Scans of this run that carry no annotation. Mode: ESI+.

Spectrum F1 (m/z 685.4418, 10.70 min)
226.9505   100;
685.4418   92;
683.6376   37;
136.0931   35;
243.9471   32;
515.9079   32;
311.9297   31;
218.9248   30;
307.9600   29;
341.1499   28;
578.8195   28;
347.0122   27;
643.3944   26;
371.1679   25;
388.8932   25;
548.4787   25;
572.4974   25;
298.9214   25;
615.5737   25;
227.9519   24;
278.9756   24;
242.9224   23;
468.9015   23;
495.3014   23;
682.3789   22;
418.8815   22;
619.5402   21;
619.4609   21;
652.5995   21;
384.2524   20;
230.9394   20;
265.9530   20;
362.9246   20;
524.8470   19;
638.7938   19;
502.8775   18

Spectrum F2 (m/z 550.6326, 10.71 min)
550.6353   100;
421.2309   21;
484.2727   21;
242.9224   18;
506.5573   17;
535.3307   17;
262.2557   16;
200.9596   16;
404.9387   15;
421.3494   15;
481.2603   15;
254.2906   15;
293.2751   15;
176.0556   14;
345.2275   14;
330.1606   13;
460.8217   13;
390.8462   13;
490.2693   13;
510.3987   13;
256.1283   13;
270.3278   12;
283.1797   12;
399.2598   11;
483.3841   11;
413.2550   11;
415.8646   11;
547.4818   10;
357.1394   10;
413.3197   10;
309.9925   9;
446.3600   8;
547.4119   8;
385.2323   8;
484.3209   6;
490.9747   5

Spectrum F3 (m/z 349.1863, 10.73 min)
349.1870   100;
269.0075   23;
184.0757   22;
220.1739   22;
262.2544   21;
277.0443   20;
144.9317   19;
347.1774   14;
247.1499   7

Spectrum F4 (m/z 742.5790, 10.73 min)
184.0755   100;
336.9288   50;
183.0924   49;
742.5830   42;
226.9490   36;
158.9636   34;
683.5062   28;
610.2721   24;
603.5306   22;
400.1790   21;
369.0047   20;
190.9698   19;
738.7883   19;
294.9407   19;
266.9726   19;
353.1787   18;
124.0905   18;
200.9578   18;
430.9175   18;
583.8580   17;
146.9859   17;
253.0449   17;
311.0060   17;
685.5331   16;
740.7749   16;
434.8927   15;
559.5159   15;
404.9189   15;
451.1113   15;
460.8645   15;
684.4913   14;
406.9717   14;
268.9618   13;
473.9226   13;
265.9661   13;
538.5450   13

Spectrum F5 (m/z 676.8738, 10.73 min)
200.9548   100;
336.9312   89;
610.3262   47;
244.9927   35;
268.9389   34;
185.0835   32;
228.9596   30;
184.0701   29;
674.6317   29;
308.9072   29;
186.1247   28;
362.9376   28;
134.0139   27;
201.9568   26;
285.1356   25;
134.9995   24;
226.9532   24;
234.0985   23;
265.9738   23;
431.1944   23;
208.1063   22;
266.9810   22;
219.1061   22;
270.9829   22;
271.1137   22;
426.8742   22;
624.8270   21;
158.9631   20;
340.8816   20;
381.9191   20;
557.4219   20;
350.3606   19;
672.7270   19;
674.4531   18;
379.9032   18;
168.9514   17

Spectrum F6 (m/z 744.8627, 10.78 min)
184.0755   100;
742.5864   33;
336.9259   32;
683.5173   31;
200.9542   26;
185.0782   20;
158.9630   19;
537.5336   18;
270.9835   17;
226.9570   15;
483.1784   15;
404.9273   15;
265.9641   15;
266.9615   12;
146.9835   11;
684.5037   11;
463.2430   11;
582.8918   11;
268.9357   11;
197.0795   10;
338.9552   9;
559.5242   9;
682.8469   9;
183.0926   9;
268.9683   9;
430.9320   9;
472.9063   9;
398.8742   9;
401.9470   9;
603.5160   9;
741.4359   9;
409.1628   8;
625.5237   8;
650.8721   8;
741.5118   8;
356.2298   8

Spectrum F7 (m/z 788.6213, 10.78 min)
786.6120   100;
184.0755   100;
226.9533   78;
788.6174   74;
515.8943   50;
605.5717   49;
723.5446   43;
574.5516   37;
742.5960   37;
649.5782   35;
650.5878   32;
727.8426   31;
366.9051   28;
446.8899   28;
448.1320   28;
430.9187   27;
670.8193   27;
200.9500   26;
514.8959   25;
336.9393   24;
498.9222   24;
608.8962   24;
786.7282   24;
635.8983   24;
563.9061   24;
185.0754   23;
449.1858   23;
333.9467   23;
719.8591   22;
785.4448   22;
150.1336   22;
652.9244   21;
265.9706   21;
294.9407   21;
536.8606   21;
257.0751   20

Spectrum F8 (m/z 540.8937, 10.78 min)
200.9550   100;
226.9524   52;
132.9837   25;
281.0570   22;
90.9807   21;
122.0636   21;
191.0798   20;
129.9871   20;
140.9652   18;
267.1664   18;
270.9827   18;
339.1091   18;
371.2139   18;
134.9995   17;
369.1883   17;
150.1263   16;
323.2325   16;
496.9726   16;
265.9706   15;
197.9718   15;
427.2156   15;
532.6358   15;
493.5444   14;
538.5543   14;
538.6010   14;
540.8892   14;
494.5708   13;
510.3448   13;
230.9333   13;
158.9669   12;
312.8795   12;
337.1037   12;
370.0568   12;
520.5427   12;
237.1136   12;
266.9875   12

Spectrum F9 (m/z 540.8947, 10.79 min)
200.9553   100;
158.9663   98;
226.9534   98;
135.0030   93;
129.9923   59;
493.5667   49;
149.0917   39;
227.9505   36;
505.3128   34;
287.0038   33;
425.4814   33;
270.9865   31;
277.1437   30;
195.0925   27;
537.6334   27;
123.0440   27;
265.9706   26;
296.2889   25;
310.9428   25;
150.1312   25;
283.2835   25;
266.1102   24;
286.3197   24;
221.9700   23;
479.2928   23;
492.5458   23;
268.2605   22;
439.1697   22;
282.3096   21;
495.3191   20;
539.3490   20;
271.1006   19;
494.5354   19;
539.2889   17;
202.9564   15;
303.1522   15

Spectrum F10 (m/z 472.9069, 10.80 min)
200.9539   100;
270.9826   99;
226.9579   42;
296.1313   41;
158.9595   31;
339.1787   31;
265.9752   28;
401.1789   28;
307.9460   28;
321.9671   28;
202.9932   27;
330.8915   27;
336.9225   27;
279.1219   25;
134.9995   25;
404.1821   25;
471.3351   25;
272.1240   23;
466.8739   22;
471.1193   22;
471.2273   20;
471.2966   20;
471.4044   19;
175.0352   19;
223.0982   19;
343.1119   18;
261.2305   17;
417.3879   17;
470.3248   15;
130.9877   15;
201.0640   14;
202.1265   13;
201.0414   12;
413.2712   12;
281.9319   11

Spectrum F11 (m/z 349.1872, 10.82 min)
349.1858   100;
157.1016   21;
238.1199   18;
184.0696   12

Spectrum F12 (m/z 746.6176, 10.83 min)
184.0760   100;
336.9331   22;
185.0795   12;
200.9557   10;
709.3900   10;
746.6070   9;
268.9618   8;
404.9240   7;
694.8344   6;
229.1162   6;
441.2576   6;
531.8185   6;
743.5888   6;
744.4896   6;
743.6455   6;
567.7455   6;
336.9693   5;
337.9410   5;
227.9639   5;
719.8271   5;
333.9395   5;
481.3559   5;
261.1501   5;
683.4836   5;
744.5930   5;
197.0851   5;
201.9568   5;
321.1712   5;
270.9897   5;
309.9890   5;
607.5766   5;
700.2062   5;
709.4632   5;
226.9501   4;
548.8470   4;
587.8031   4

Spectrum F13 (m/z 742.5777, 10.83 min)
265.9653   100;
184.0749   96;
684.5037   83;
200.9541   79;
336.9265   70;
362.9282   52;
742.5779   51;
226.9548   49;
404.9161   48;
228.9596   37;
240.9166   36;
246.0249   33;
609.2794   33;
380.9552   31;
466.2205   31;
227.9519   30;
363.9338   30;
405.9285   30;
146.9851   30;
264.9330   29;
537.5194   29;
512.7891   28;
245.2233   27;
201.9568   27;
599.5086   27;
270.9794   26;
685.5070   26;
123.1147   24;
183.0934   23;
504.3558   23;
530.1080   23;
674.6392   23;
677.4438   23;
683.5114   23;
335.9500   23;
374.2108   23

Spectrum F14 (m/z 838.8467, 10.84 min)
430.9185   100;
226.9555   75;
362.9292   53;
768.6035   25;
498.9093   23;
294.9392   23;
184.0723   17;
431.9169   16;
451.0563   16;
769.5962   15;
501.9051   14;
499.9229   14;
567.8903   12;
743.5780   12;
219.0649   11;
542.9973   11;
567.1197   11;
200.9540   11;
780.6110   11;
828.8135   11;
218.9294   11;
432.9249   11;
602.8365   11;
666.8202   11;
363.9258   10;
772.5359   10;
215.0888   9;
649.5593   9;
711.8029   9;
835.5908   9;
483.8480   9;
836.7040   9;
556.3980   9;
566.8887   9;
836.6240   9;
653.5405   9

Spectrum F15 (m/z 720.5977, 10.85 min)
184.0761   100;
226.9556   38;
362.9308   20;
243.9455   18;
336.9264   18;
378.9243   18;
681.4857   16;
414.2751   14;
540.4719   14;
519.2720   13;
158.9641   13;
482.3665   12;
720.5894   11;
651.0701   11;
448.9201   10;
466.8524   10;
294.9395   10;
430.9179   10;
380.9578   9;
448.9539   9;
200.9657   9;
244.9872   9;
468.5008   9;
137.0118   9;
206.1472   9;
379.9188   9;
450.9633   9;
650.5653   9;
270.9827   8;
331.8842   8;
561.5079   8;
223.0417   8;
242.9225   8;
284.0142   8;
294.9585   8;
377.9933   8

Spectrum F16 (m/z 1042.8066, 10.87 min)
226.9520   100;
634.8865   77;
498.9084   70;
430.9153   63;
566.8951   44;
702.8888   39;
770.8536   39;
281.9486   37;
950.8784   37;
362.9298   36;
810.6087   36;
297.1357   35;
920.7128   35;
635.8646   33;
795.6289   33;
842.6272   33;
808.6154   31;
332.3406   29;
459.0291   29;
494.5620   29;
399.1962   28;
416.2177   28;
431.3556   28;
702.9474   28;
780.5609   28;
150.1263   27;
383.1336   27;
856.5143   27;
880.8152   27;
428.0099   26;
489.4941   26;
499.8962   26;
838.8498   25;
562.1117   25;
158.9630   24;
462.8790   24

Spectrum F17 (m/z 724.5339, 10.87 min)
226.9544   100;
681.4904   98;
685.4449   95;
184.0781   94;
724.5379   68;
686.4359   66;
540.4719   47;
164.0098   39;
664.4678   39;
158.9658   35;
159.1512   34;
560.5132   33;
682.4974   33;
668.5172   32;
185.0754   32;
270.9827   31;
472.9180   31;
394.8975   28;
585.5162   28;
265.9576   27;
444.8896   27;
720.5962   27;
243.9503   27;
442.2322   27;
542.4919   26;
722.4485   26;
132.9906   26;
154.9686   25;
230.8396   25;
667.5142   25;
107.0850   25;
448.2204   25;
665.4752   25;
422.8459   24;
352.9132   24;
490.8512   24

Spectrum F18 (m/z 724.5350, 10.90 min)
184.0733   100;
681.4924   76;
164.0120   69;
561.5197   61;
724.5294   61;
664.4700   53;
541.4837   52;
158.9680   49;
226.9538   49;
685.4420   46;
686.4279   39;
182.0178   37;
562.4326   35;
185.0738   33;
718.4715   33;
540.8864   31;
313.0379   30;
455.1232   30;
706.7781   29;
337.0672   28;
337.2828   28;
338.2777   28;
271.0613   28;
386.2524   27;
392.8831   27;
362.9476   27;
366.9127   27;
542.4919   27;
581.4992   27;
175.9606   26;
200.9540   26;
365.3019   26;
583.3003   26;
153.0569   25;
721.6009   25;
540.4727   24

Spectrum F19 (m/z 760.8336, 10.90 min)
184.0742   100;
226.9530   79;
494.5763   28;
164.0096   27;
422.8827   26;
362.9246   25;
352.9050   22;
758.5528   21;
129.9874   20;
185.0781   20;
186.0773   19;
354.9024   18;
336.9382   18;
558.8136   18;
285.1457   16;
451.8260   16;
420.9165   15;
693.5760   15;
227.9639   15;
757.4896   15;
284.9105   14;
419.9534   14;
420.3328   13;
345.9342   13;
398.8901   13;
368.9091   13;
472.9047   13;
740.8291   13;
748.8787   13;
508.8532   12;
757.5687   12;
495.5612   12;
125.0078   12;
608.6163   12;
119.9793   12;
283.9304   12

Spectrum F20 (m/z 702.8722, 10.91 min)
226.9539   100;
158.9660   27;
362.9297   23;
184.0765   21;
430.9217   16;
339.2967   14;
294.9443   14;
137.1329   7;
340.2988   6;
244.9491   5;
239.9630   5;
149.1331   5;
611.6150   5;
120.9645   5;
364.2620   5;
363.9242   5;
666.3783   5;
700.6487   4;
202.9904   4;
135.1105   4;
164.0083   4;
227.9519   4;
364.9444   4;
377.2739   4;
540.7920   4;
570.8748   4;
136.1163   4;
265.9511   4;
279.2660   4;
121.1024   4;
458.8543   4;
561.5409   4;
265.2473   4;
425.3254   3;
565.3248   3;
693.1829   3

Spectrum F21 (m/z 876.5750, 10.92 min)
226.9535   100;
808.5857   55;
809.5923   55;
362.9308   45;
401.9404   45;
158.9637   34;
810.6175   27;
265.9689   24;
335.1699   24;
811.0734   24;
135.0014   23;
472.9164   23;
470.9292   21;
602.8383   21;
768.6207   21;
249.1564   20;
540.8774   20;
874.5831   20;
742.5782   19;
750.5516   19;
705.1970   18;
730.3253   18;
150.1312   18;
312.9851   18;
537.9125   18;
259.1182   18;
658.3011   18;
808.6972   18;
339.2117   17;
469.9238   17;
671.0256   17;
676.7654   17;
702.8999   17;
748.7861   17;
743.5726   17;
747.5776   17

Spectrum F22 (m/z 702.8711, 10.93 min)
226.9531   100;
362.9290   28;
184.0753   27;
227.9585   19;
158.9665   16;
339.2894   16;
294.9438   12;
430.9177   11;
340.2923   10;
364.2587   10;
279.2697   9;
216.9228   8;
185.0835   6;
265.9511   6;
382.8928   6;
121.1046   5;
340.3416   5;
265.2830   5;
109.1012   5;
243.9907   5;
364.9258   5;
338.2814   5;
219.2151   5;
375.9569   5;
590.7646   5;
368.8939   5;
197.1969   5;
311.2517   5;
502.8864   5;
504.8758   5;
442.7471   5;
474.8893   5;
701.3706   5;
140.9628   5;
209.0692   5;
219.0649   4

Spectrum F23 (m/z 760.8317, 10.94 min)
184.0772   100;
494.5743   61;
226.9523   58;
495.5663   19;
169.1998   16;
362.9215   15;
420.2308   15;
488.8822   14;
151.1375   13;
150.1288   13;
270.9821   13;
758.8620   13;
552.8828   13;
621.3644   13;
129.9874   12;
522.4788   12;
271.9861   12;
368.8977   12;
420.8868   12;
158.9635   12;
537.4833   12;
587.8707   12;
757.5523   12;
265.9686   11;
257.0336   11;
132.9942   11;
201.0443   11;
298.9222   11;
707.0850   11;
146.9851   10;
183.0907   10;
422.8827   10;
294.9441   10;
227.9586   10;
432.9277   10;
490.8644   10

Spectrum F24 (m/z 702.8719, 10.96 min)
226.9537   100;
294.9440   25;
362.9315   24;
339.2905   16;
430.9170   16;
158.9674   14;
184.0725   13;
337.2719   11;
340.2914   9;
364.2627   9;
295.0193   8;
186.0785   7;
567.9114   6;
311.2798   6;
563.5565   6;
179.1029   6;
200.9511   6;
311.0095   6;
422.8991   6;
363.9300   6;
137.1399   6;
159.9657   6;
194.0847   6;
364.9064   6;
576.8294   6;
655.7912   6;
313.2778   5;
367.9083   5;
261.1501   5;
294.9817   5;
699.6481   5;
175.1510   5;
342.3124   5;
633.5933   5;
150.1361   5;
562.5128   5

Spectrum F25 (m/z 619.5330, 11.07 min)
619.5333   100;
226.9529   28;
276.9317   16;
200.9522   16;
151.1400   16;
617.1267   14;
158.9653   14;
177.1003   13;
135.0041   12;
294.9510   11;
165.0984   11;
617.4249   11;
436.9537   11;
457.0187   11;
616.6011   11;
133.0847   10;
256.2716   10;
282.3430   10;
580.7939   10;
237.1136   9;
342.3124   9;
540.0009   9;
345.9379   8;
494.5531   8;
576.5236   8;
265.9609   8;
362.9360   8;
209.0836   8;
269.3111   8;
302.2173   7;
330.8879   7;
313.0344   7;
480.8146   7;
319.1201   7;
366.8936   7;
609.4709   7

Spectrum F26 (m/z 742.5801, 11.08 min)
336.9334   100;
200.9564   86;
184.0756   79;
683.5102   75;
742.5781   55;
226.9553   54;
265.9613   43;
333.9542   40;
430.9137   40;
404.9174   37;
684.5036   32;
363.9338   29;
500.8489   27;
406.9677   25;
575.8738   24;
433.9345   23;
542.2740   23;
398.8782   22;
413.2509   22;
185.0754   22;
739.5458   22;
133.0985   21;
540.8997   21;
740.6232   21;
150.1312   21;
270.9839   21;
381.3049   21;
701.2178   21;
135.0041   20;
216.9286   20;
538.5358   20;
562.8763   20;
495.5706   20;
580.3767   20;
740.6774   20;
353.2760   19

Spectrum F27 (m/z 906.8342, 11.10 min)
430.9169   100;
226.9509   65;
498.9083   56;
362.9301   46;
242.9255   31;
619.5361   22;
635.9097   22;
220.0351   21;
768.5883   20;
304.0798   17;
325.2106   17;
636.8235   17;
431.9248   17;
770.6066   17;
270.9869   16;
702.8817   16;
220.9956   15;
158.9663   15;
572.8928   15;
383.9131   15;
634.8969   15;
290.1106   14;
308.0543   14;
222.9585   14;
566.8900   14;
567.9003   14;
620.5331   13;
835.6092   13;
217.1104   13;
494.5856   13;
556.8394   13;
767.4001   13;
81.9580   12;
836.6413   12;
326.0546   12;
472.9223   12

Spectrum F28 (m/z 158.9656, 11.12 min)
146.0838   100;
145.0821   95;
131.0625   42;
144.0824   37;
146.1923   28;
145.8436   14;
143.0760   13

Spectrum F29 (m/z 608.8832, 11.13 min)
200.9540   100;
336.9241   28;
520.5821   26;
129.9882   23;
270.9802   22;
193.1431   21;
282.3163   20;
283.3237   19;
265.9647   18;
137.0607   18;
217.1251   18;
339.1641   17;
606.3845   17;
268.0291   17;
132.9814   17;
577.4079   17;
135.0041   15;
242.0949   15;
285.0079   15;
409.9119   15;
158.9655   14;
363.2924   14;
462.2755   14;
116.0532   14;
150.1336   14;
271.9763   14;
355.0775   14;
605.4321   14;
497.2122   14;
563.2305   13;
409.2231   13;
201.9511   12;
209.0750   12;
320.8931   12;
551.3396   12;
299.0561   11

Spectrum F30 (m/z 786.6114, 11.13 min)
184.0757   100;
226.9541   17;
339.3034   13;
185.0801   13;
183.0889   11;
786.6081   10;
447.9061   8;
158.9630   7;
200.9633   7;
216.9286   7;
150.1293   7;
378.9152   7;
784.5945   6;
98.9797   6;
270.9971   6;
534.8636   6;
186.0758   6;
310.0065   6;
380.9630   6;
603.5600   6;
601.3130   6;
619.4906   6;
146.9802   6;
416.8920   6;
448.9582   5;
749.5106   5;
760.8019   5;
413.2914   5;
602.8854   5;
605.8406   5;
742.5201   5;
759.5969   5;
122.0966   5;
527.8971   5;
694.6771   5;
511.8971   5

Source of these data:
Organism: Homo sapiens
Acquired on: maXis
Clinical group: cystic fibrosis
Method: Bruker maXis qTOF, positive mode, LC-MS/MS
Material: sputum
Extract: ethyl acetate then methanol
Data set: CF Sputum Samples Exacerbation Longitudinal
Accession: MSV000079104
